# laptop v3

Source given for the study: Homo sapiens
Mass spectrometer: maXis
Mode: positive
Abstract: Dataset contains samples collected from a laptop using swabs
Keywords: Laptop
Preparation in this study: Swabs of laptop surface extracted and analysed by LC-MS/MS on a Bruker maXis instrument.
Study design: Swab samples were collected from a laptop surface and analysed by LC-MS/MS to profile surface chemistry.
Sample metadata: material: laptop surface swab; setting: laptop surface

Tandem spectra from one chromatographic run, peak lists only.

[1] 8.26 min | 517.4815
peak_list = [(71.9157, 0.047), (184.1862, 0.043), (233.1572, 1.000), (234.1579, 0.165), (235.1696, 0.186), (236.1700, 0.040), (307.1983, 0.048), (515.4681, 0.057), (515.9622, 0.047), (517.4753, 0.260)]

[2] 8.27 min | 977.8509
peak_list = [(226.9884, 0.113), (230.1835, 0.055), (334.0014, 0.053), (357.2531, 0.075), (362.9854, 0.053), (430.9931, 0.070), (568.2640, 0.055), (603.5267, 0.052), (777.6487, 0.057), (947.8464, 0.057), (973.9049, 0.055), (975.8073, 0.062), (975.8765, 0.113), (977.8523, 1.000)]

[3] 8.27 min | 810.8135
peak_list = [(108.1102, 0.262), (155.1118, 0.266), (158.9948, 0.310), (226.9934, 0.720), (304.7042, 0.266), (407.3530, 0.284), (515.4319, 0.319), (641.0392, 0.266), (671.5977, 0.266), (695.5433, 0.332), (807.6794, 0.873), (808.1795, 0.271), (808.7345, 1.000), (809.1808, 0.463)]

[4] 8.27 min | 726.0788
peak_list = [(158.9896, 0.152), (640.5242, 0.166), (640.5723, 0.299), (641.0571, 0.204), (641.0805, 0.170), (685.5648, 0.152), (707.5959, 0.154), (722.6005, 0.139), (722.6425, 0.261), (722.9382, 0.154), (723.5005, 0.185), (723.6560, 0.196), (724.3727, 0.143), (726.0790, 1.000)]

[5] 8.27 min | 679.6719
peak_list = [(211.1689, 0.190), (215.1600, 0.174), (311.2723, 0.161), (331.2536, 0.197), (343.2698, 0.195), (403.3090, 0.167), (505.4215, 0.172), (564.4669, 0.158), (590.4904, 0.170), (676.5772, 1.000), (677.0801, 0.746), (677.5714, 0.589), (677.9341, 0.218), (679.6630, 0.553)]

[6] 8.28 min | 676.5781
peak_list = [(226.9920, 0.059), (362.9946, 0.060), (467.3874, 0.059), (640.5603, 1.000), (641.0618, 0.755), (641.5680, 0.284), (642.0656, 0.181), (642.5641, 0.061), (673.5961, 0.205), (673.6283, 0.322), (674.0623, 0.068), (674.1182, 0.080), (674.6355, 0.241), (676.5812, 0.836)]

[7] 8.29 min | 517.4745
peak_list = [(63.0651, 0.093), (223.1734, 0.103), (231.1338, 0.091), (233.1555, 1.000), (234.1563, 0.237), (235.1739, 0.290), (261.1432, 0.095), (307.3048, 0.084), (339.1769, 0.093), (389.3186, 0.084), (515.4268, 0.097), (515.5163, 0.142), (515.5238, 0.111), (517.4763, 0.255)]

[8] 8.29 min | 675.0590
peak_list = [(417.3016, 0.123), (639.5389, 0.065), (640.5592, 1.000), (641.0623, 0.875), (641.5589, 0.276), (642.0621, 0.096), (671.6062, 0.060)]

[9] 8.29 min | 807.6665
peak_list = [(179.1490, 0.109), (226.9899, 0.166), (239.1321, 0.104), (266.0072, 0.121), (369.2889, 0.111), (489.4117, 0.121), (491.3921, 0.113), (495.3797, 0.116), (503.4202, 0.109), (789.2160, 0.109), (803.7252, 0.320), (804.7336, 0.263), (805.7416, 0.210), (807.6599, 1.000)]

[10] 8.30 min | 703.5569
peak_list = [(226.9906, 0.550), (262.2955, 0.230), (266.0049, 0.195), (361.2971, 0.150), (362.9845, 0.175), (375.2785, 0.191), (430.9836, 0.168), (447.3364, 0.172), (449.3740, 0.148), (640.5584, 0.158), (699.6039, 0.207), (700.6286, 0.355), (701.6223, 0.540), (703.5545, 1.000)]

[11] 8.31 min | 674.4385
peak_list = [(640.4437, 1.000), (640.9467, 0.875), (641.4448, 0.314), (641.9506, 0.108), (671.4639, 0.042), (672.5306, 0.041)]

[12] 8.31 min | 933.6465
peak_list = [(125.8591, 0.050), (226.9524, 0.075), (254.9323, 0.049), (319.1547, 0.051), (331.1879, 0.060), (362.9234, 0.060), (376.2793, 0.049), (496.2622, 0.050), (533.3734, 0.053), (547.3013, 0.049), (733.4698, 0.056), (929.6452, 0.058), (931.6481, 0.107), (933.6417, 1.000)]

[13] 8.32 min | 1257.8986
peak_list = [(203.0750, 0.049), (226.9540, 0.126), (265.9582, 0.042), (319.1831, 0.039), (362.9531, 0.042), (439.3163, 0.041), (469.9120, 0.044), (504.1517, 0.041), (615.4609, 0.038), (633.5134, 0.043), (671.4779, 0.043), (785.0699, 0.039), (1255.9021, 0.045), (1257.8997, 1.000)]

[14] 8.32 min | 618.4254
peak_list = [(209.0879, 0.087), (243.1343, 0.098), (333.1654, 0.207), (334.1728, 0.134), (335.1747, 0.098), (359.2220, 0.068), (361.1893, 0.089), (361.2322, 0.066), (527.3893, 0.072), (615.4395, 0.175), (615.9296, 0.069), (616.4323, 0.128), (616.9054, 0.068), (618.4281, 1.000)]

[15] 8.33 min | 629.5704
peak_list = [(115.1329, 0.265), (173.1861, 1.000), (185.1667, 0.206), (214.1930, 0.280), (231.2352, 0.182), (345.2650, 0.230), (369.3344, 0.206), (429.3606, 0.227), (487.4126, 0.175), (545.4703, 0.165), (626.0355, 0.267), (626.5344, 0.219), (627.0354, 0.157), (627.5762, 0.286)]

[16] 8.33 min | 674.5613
peak_list = [(640.5620, 1.000), (641.0646, 0.841), (641.5641, 0.210), (642.0685, 0.092), (671.6242, 0.054)]

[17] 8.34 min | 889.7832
peak_list = [(226.9937, 0.034), (228.2443, 0.025), (294.9836, 0.022), (552.4338, 0.020), (632.5273, 0.022), (639.5657, 0.029), (668.5589, 0.022), (689.5698, 0.047), (690.5779, 0.026), (777.2101, 0.021), (887.7694, 0.055), (887.8080, 0.046), (888.2495, 0.019), (889.7833, 1.000)]

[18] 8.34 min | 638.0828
peak_list = [(226.9947, 1.000), (634.5885, 0.903), (635.1994, 0.774)]

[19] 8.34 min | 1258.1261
peak_list = [(291.2079, 0.040), (430.9902, 0.056), (441.0159, 0.044), (538.0095, 0.039), (566.4316, 0.038), (575.5459, 0.043), (577.4511, 0.040), (661.6074, 0.053), (663.5875, 0.040), (861.7615, 0.039), (1013.8510, 0.040), (1234.1035, 0.045), (1256.0999, 0.054), (1258.1299, 1.000)]

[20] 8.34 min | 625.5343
peak_list = [(173.1860, 0.151), (174.1830, 0.076), (214.1949, 0.128), (231.2401, 0.100), (233.2120, 0.070), (255.2051, 0.081), (345.2617, 0.123), (347.3509, 0.075), (371.3089, 0.111), (429.3624, 0.135), (487.4111, 0.090), (603.0168, 0.091), (623.5731, 0.095), (625.5364, 1.000)]

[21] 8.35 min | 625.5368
peak_list = [(115.1305, 0.062), (173.1860, 0.136), (174.1905, 0.049), (185.1701, 0.049), (231.2406, 0.046), (289.2871, 0.057), (311.2744, 0.058), (347.2719, 0.050), (369.3293, 0.061), (371.3101, 0.091), (602.5258, 0.141), (603.5298, 0.046), (623.5531, 0.099), (625.5370, 1.000)]

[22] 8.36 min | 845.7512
peak_list = [(130.0183, 0.030), (261.1968, 0.036), (262.1973, 0.023), (353.2614, 0.024), (387.3232, 0.037), (477.3602, 0.022), (587.4529, 0.026), (645.5338, 0.053), (808.6957, 0.025), (843.7333, 0.064), (843.8032, 0.048), (843.8710, 0.026), (844.2264, 0.038), (845.7509, 1.000)]

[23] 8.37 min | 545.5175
peak_list = [(97.0859, 0.073), (109.0846, 0.057), (145.1309, 0.103), (161.1590, 0.063), (173.0885, 0.055), (178.1431, 0.062), (184.0114, 0.054), (243.1673, 0.066), (261.1952, 1.000), (262.1964, 0.216), (365.1952, 0.055), (421.7213, 0.063), (543.4983, 0.058), (545.5204, 0.820)]

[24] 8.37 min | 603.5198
peak_list = [(226.9924, 0.128), (266.0102, 0.107), (317.2304, 0.299), (319.2499, 0.165), (320.2409, 0.075), (321.2281, 0.080), (345.2683, 0.103), (365.2115, 0.075), (413.4544, 0.110), (573.4998, 0.079), (600.5380, 0.112), (601.1746, 0.096), (601.5544, 0.495), (603.5204, 1.000)]

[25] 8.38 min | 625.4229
peak_list = [(173.1512, 0.082), (173.1765, 0.040), (214.1558, 0.054), (231.2007, 0.037), (243.1786, 0.048), (255.1613, 0.057), (312.2142, 0.046), (347.2667, 0.065), (545.3672, 0.035), (557.4203, 0.049), (602.4230, 0.076), (602.9240, 0.047), (623.4797, 0.041), (625.4231, 1.000)]

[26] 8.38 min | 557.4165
peak_list = [(109.0646, 0.172), (221.1754, 0.181), (267.2610, 0.150), (283.1595, 0.136), (299.1682, 0.270), (301.1763, 0.572), (302.1907, 0.244), (340.3529, 0.144), (385.1774, 0.139), (401.3203, 0.142), (472.3465, 0.136), (555.3585, 0.161), (555.4203, 1.000), (557.4138, 0.267)]

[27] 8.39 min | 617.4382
peak_list = [(189.1573, 0.105), (222.8495, 0.103), (250.1396, 0.097), (330.1911, 0.108), (331.1588, 0.142), (333.1688, 0.247), (334.1599, 0.252), (345.2014, 0.101), (443.3073, 0.138), (479.3624, 0.108), (537.2967, 0.103), (574.3792, 0.099), (615.4501, 0.191), (617.4440, 1.000)]

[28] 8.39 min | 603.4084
peak_list = [(129.9876, 0.110), (158.9686, 0.110), (226.9538, 0.117), (317.1687, 0.234), (319.1872, 0.119), (321.1628, 0.212), (321.2078, 0.140), (345.2030, 0.138), (347.2141, 0.152), (365.1418, 0.107), (535.4131, 0.110), (600.4243, 0.119), (601.4494, 0.358), (603.4076, 1.000)]

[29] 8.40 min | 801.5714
peak_list = [(158.9615, 0.016), (226.9540, 0.036), (228.2004, 0.015), (259.1687, 0.015), (545.3286, 0.019), (547.3615, 0.016), (601.3962, 0.042), (645.4528, 0.018), (735.4805, 0.022), (744.5298, 0.016), (785.5568, 0.018), (799.2518, 0.017), (799.5670, 0.030), (801.5692, 1.000)]

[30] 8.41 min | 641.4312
peak_list = [(639.4372, 1.000)]

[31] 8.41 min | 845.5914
peak_list = [(265.9574, 0.044), (389.2504, 0.054), (421.2561, 0.053), (429.3676, 0.050), (588.3351, 0.055), (808.0459, 0.060), (822.3090, 0.048), (841.7247, 0.049), (842.2744, 0.045), (843.0848, 0.058), (843.5651, 0.167), (843.7952, 0.054), (844.0674, 0.133), (845.5927, 1.000)]

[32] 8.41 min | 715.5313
peak_list = [(158.9652, 0.209), (259.1284, 0.146), (267.1503, 0.170), (317.1588, 0.191), (335.2054, 0.149), (401.2721, 0.149), (415.2760, 0.146), (429.2454, 0.179), (431.2619, 0.342), (561.4215, 0.195), (646.4788, 0.161), (713.4768, 0.544), (713.9819, 0.558), (715.5350, 1.000)]

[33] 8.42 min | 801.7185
peak_list = [(291.2088, 0.015), (389.2995, 0.012), (421.3701, 0.015), (505.3538, 0.014), (519.3812, 0.017), (601.5049, 0.050), (602.5174, 0.018), (765.1710, 0.014), (776.9516, 0.014), (780.9145, 0.013), (799.6968, 0.022), (799.7063, 0.022), (799.7508, 0.021), (801.7178, 1.000)]

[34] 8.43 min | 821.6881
peak_list = [(226.9938, 0.118), (327.3243, 0.117), (495.4425, 0.108), (591.1671, 0.083), (679.5529, 0.092), (702.6457, 0.099), (709.5194, 0.123), (710.5289, 0.117), (778.6633, 0.130), (817.6933, 0.132), (817.7420, 0.118), (818.7356, 0.127), (819.7353, 0.100), (821.6912, 1.000)]

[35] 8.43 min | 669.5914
peak_list = [(226.9935, 0.059), (266.0118, 0.054), (362.9904, 0.041), (365.1989, 0.046), (401.3068, 0.043), (413.3547, 0.047), (640.5599, 0.125), (666.5396, 0.051), (666.5696, 0.040), (666.6265, 0.053), (667.5759, 0.084), (667.6266, 0.073), (668.0656, 0.056), (669.5911, 1.000)]

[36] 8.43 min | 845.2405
peak_list = [(198.0098, 0.075), (345.2534, 0.074), (371.3317, 0.072), (487.3968, 0.185), (744.6428, 0.102), (758.6024, 0.086), (798.6812, 0.079), (809.1869, 0.165), (813.1677, 0.084), (841.7516, 0.131), (842.7338, 0.142), (842.9758, 0.079), (843.2150, 0.081), (845.2340, 1.000)]

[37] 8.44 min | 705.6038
peak_list = [(226.9934, 0.091), (266.0077, 0.070), (294.9973, 0.088), (362.9887, 0.077), (365.2001, 0.104), (419.3133, 0.078), (641.6011, 0.058), (669.5883, 0.138), (670.0888, 0.063), (702.6038, 0.162), (702.6545, 0.140), (703.1311, 0.058), (703.6393, 0.212), (705.6065, 1.000)]

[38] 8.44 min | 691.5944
peak_list = [(249.1891, 0.110), (641.5706, 0.105), (642.7851, 0.108), (669.7799, 0.157), (682.5110, 0.105), (687.6688, 0.183), (688.2506, 0.108), (688.6017, 0.249), (688.6152, 0.154), (688.9108, 0.102), (689.0656, 0.142), (689.6412, 0.301), (690.0861, 0.174), (691.5951, 1.000)]

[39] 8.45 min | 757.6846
peak_list = [(215.1825, 0.016), (289.2305, 0.015), (345.2629, 0.015), (499.3596, 0.025), (501.3727, 0.043), (502.3722, 0.020), (503.3722, 0.020), (503.4022, 0.021), (557.4688, 0.062), (703.2671, 0.015), (754.1266, 0.020), (755.5336, 0.016), (755.6667, 0.035), (757.6827, 1.000)]

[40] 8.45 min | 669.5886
peak_list = [(226.9933, 0.044), (362.9883, 0.030), (365.2184, 0.026), (387.3208, 0.022), (401.3045, 0.023), (402.3070, 0.025), (417.3109, 0.033), (640.5645, 0.033), (666.5359, 0.023), (666.5964, 0.021), (667.5817, 0.084), (667.9454, 0.024), (668.0748, 0.024), (669.5894, 1.000)]

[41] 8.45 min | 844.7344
peak_list = [(209.1604, 0.062), (266.0096, 0.068), (365.2163, 0.088), (563.5315, 0.059), (592.7839, 0.058), (771.9662, 0.057), (799.6210, 0.097), (815.2001, 0.059), (820.0109, 0.060), (841.2307, 0.062), (841.7082, 0.082), (841.8024, 0.061), (842.7251, 0.111), (844.7403, 1.000)]

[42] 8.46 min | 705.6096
peak_list = [(158.9883, 0.064), (226.9924, 0.141), (362.9883, 0.093), (365.2024, 0.106), (430.9876, 0.066), (669.5883, 0.373), (670.0881, 0.319), (670.5841, 0.127), (671.0871, 0.077), (701.6398, 0.074), (702.6371, 0.239), (703.2536, 0.070), (703.6332, 0.181), (705.6076, 1.000)]

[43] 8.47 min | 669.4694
peak_list = [(226.9513, 0.015), (265.9618, 0.010), (387.2093, 0.007), (388.2137, 0.007), (415.3257, 0.006), (417.2229, 0.010), (469.9360, 0.009), (640.4302, 0.011), (652.4811, 0.006), (666.4952, 0.011), (667.3286, 0.006), (667.4622, 0.022), (667.9487, 0.010), (669.4691, 1.000)]

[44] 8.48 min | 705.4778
peak_list = [(226.9530, 0.226), (287.1453, 0.122), (362.9206, 0.124), (365.1351, 0.148), (561.3593, 0.102), (669.4670, 1.000), (669.9670, 0.606), (670.4711, 0.342), (670.9777, 0.191), (701.4885, 0.112), (702.5040, 0.221), (702.7947, 0.107), (703.5004, 0.228), (705.4810, 0.818)]

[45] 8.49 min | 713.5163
peak_list = [(184.8521, 0.023), (415.2736, 0.030), (459.2776, 0.022), (513.3347, 0.035), (514.3475, 0.041), (615.4465, 0.029), (631.4732, 0.021), (631.9532, 0.029), (647.4739, 0.029), (670.4750, 0.020), (711.4633, 0.035), (711.5203, 0.041), (711.9783, 0.034), (713.5156, 1.000)]

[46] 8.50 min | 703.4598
peak_list = [(158.9653, 0.050), (226.9495, 0.180), (362.9236, 0.115), (365.1387, 0.070), (419.2455, 0.045), (430.9155, 0.058), (445.2800, 0.059), (669.4652, 1.000), (669.9666, 0.720), (670.4684, 0.314), (670.9699, 0.107), (671.4753, 0.049), (700.5091, 0.055), (701.4966, 0.233)]

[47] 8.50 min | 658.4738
peak_list = [(173.1548, 0.404), (214.1548, 0.423), (226.9488, 0.278), (231.1999, 0.280), (369.2526, 0.211), (371.2507, 0.234), (401.2294, 1.000), (402.2260, 0.251), (429.2756, 0.247), (625.4158, 0.228), (654.9521, 0.377), (655.4479, 0.293), (655.5057, 0.272), (658.4689, 0.789)]

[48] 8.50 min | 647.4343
peak_list = [(114.0351, 0.073), (185.1551, 0.074), (237.1106, 0.071), (378.9999, 0.076), (389.2275, 0.074), (391.2453, 0.110), (577.4266, 0.074), (617.4447, 0.071), (627.4673, 0.080), (644.4075, 0.099), (644.4525, 0.114), (645.3604, 0.094), (645.4683, 0.410), (647.4335, 1.000)]

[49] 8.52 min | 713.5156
peak_list = [(265.9675, 0.027), (417.2157, 0.030), (433.2165, 0.032), (513.3369, 0.058), (531.3326, 0.025), (561.3599, 0.026), (631.4526, 0.032), (669.4630, 0.033), (688.4377, 0.025), (710.6207, 0.025), (711.4639, 0.029), (711.5078, 0.027), (711.5460, 0.025), (713.5155, 1.000)]

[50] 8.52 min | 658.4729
peak_list = [(115.1109, 0.181), (117.0899, 0.157), (173.1531, 0.290), (185.1344, 0.216), (214.1562, 0.261), (231.1977, 0.136), (272.1903, 0.166), (369.2624, 0.146), (401.2303, 1.000), (402.2340, 0.231), (654.9449, 0.237), (655.4462, 0.351), (656.4583, 0.165), (658.4725, 0.482)]

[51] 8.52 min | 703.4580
peak_list = [(226.9494, 0.065), (362.9218, 0.060), (668.9718, 0.048), (669.4642, 1.000), (669.9672, 0.645), (670.4670, 0.334), (670.9678, 0.155), (671.4739, 0.042), (701.4882, 0.079)]

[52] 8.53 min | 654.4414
peak_list = [(173.1523, 0.222), (185.1300, 0.063), (214.1528, 0.060), (226.9540, 0.065), (231.1949, 0.077), (371.2432, 0.082), (401.2278, 0.446), (402.2344, 0.117), (543.3889, 0.068), (631.9402, 0.076), (651.5220, 0.083), (652.5228, 0.093), (652.7558, 0.062), (654.4393, 1.000)]

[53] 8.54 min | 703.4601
peak_list = [(226.9494, 0.070), (669.4667, 1.000), (669.9667, 0.725), (670.4713, 0.311), (670.9681, 0.089), (671.4740, 0.051), (701.5029, 0.067)]

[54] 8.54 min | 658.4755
peak_list = [(115.1130, 0.334), (173.1540, 0.786), (185.1314, 0.297), (214.1550, 0.588), (231.1930, 0.285), (272.1979, 0.213), (371.2343, 0.256), (401.2271, 0.656), (544.3839, 0.295), (654.4362, 0.236), (654.9435, 0.947), (655.4468, 1.000), (655.9502, 0.478), (658.4715, 0.383)]

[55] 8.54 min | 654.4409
peak_list = [(115.1140, 0.072), (173.1550, 0.076), (185.1314, 0.080), (231.1930, 0.050), (233.1760, 0.039), (385.2364, 0.039), (401.2324, 0.076), (429.2822, 0.043), (543.3925, 0.040), (631.4551, 0.049), (631.9557, 0.045), (651.4597, 0.078), (652.4501, 0.045), (654.4421, 1.000)]

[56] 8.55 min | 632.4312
peak_list = [(226.9519, 0.247), (294.9364, 0.071), (345.1903, 0.081), (362.9230, 0.100), (375.2451, 0.075), (376.2450, 0.061), (430.9156, 0.068), (502.3144, 0.067), (602.4241, 0.065), (629.4255, 0.061), (629.4858, 0.231), (630.4241, 0.145), (630.4892, 0.096), (632.4287, 1.000)]

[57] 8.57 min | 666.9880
peak_list = [(226.9562, 0.849), (660.4229, 0.641), (662.4832, 0.698), (663.4704, 1.000), (666.9850, 0.771)]

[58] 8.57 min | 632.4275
peak_list = [(158.9674, 0.140), (226.9528, 0.362), (227.9571, 0.107), (333.1600, 0.174), (346.2177, 0.073), (362.9273, 0.078), (375.2487, 0.089), (602.4102, 0.101), (629.4125, 0.129), (629.4879, 0.208), (629.7560, 0.087), (630.4493, 0.160), (630.5027, 0.207), (632.4275, 1.000)]

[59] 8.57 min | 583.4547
peak_list = [(90.9797, 0.113), (278.2120, 0.102), (291.8783, 0.113), (317.0737, 0.111), (329.2017, 0.206), (330.2122, 0.147), (357.2562, 0.117), (423.6592, 0.106), (551.1194, 0.128), (580.4611, 0.187), (581.0516, 0.113), (581.4053, 0.254), (581.9103, 0.124), (583.4572, 1.000)]

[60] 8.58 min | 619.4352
peak_list = [(118.0927, 0.164), (197.9746, 0.151), (209.0776, 0.204), (265.9645, 0.141), (305.2028, 0.172), (319.1413, 0.141), (332.3152, 0.143), (523.8303, 0.149), (552.3478, 0.156), (616.4026, 0.212), (616.9138, 0.247), (617.4599, 0.873), (617.9214, 0.223), (619.4390, 1.000)]
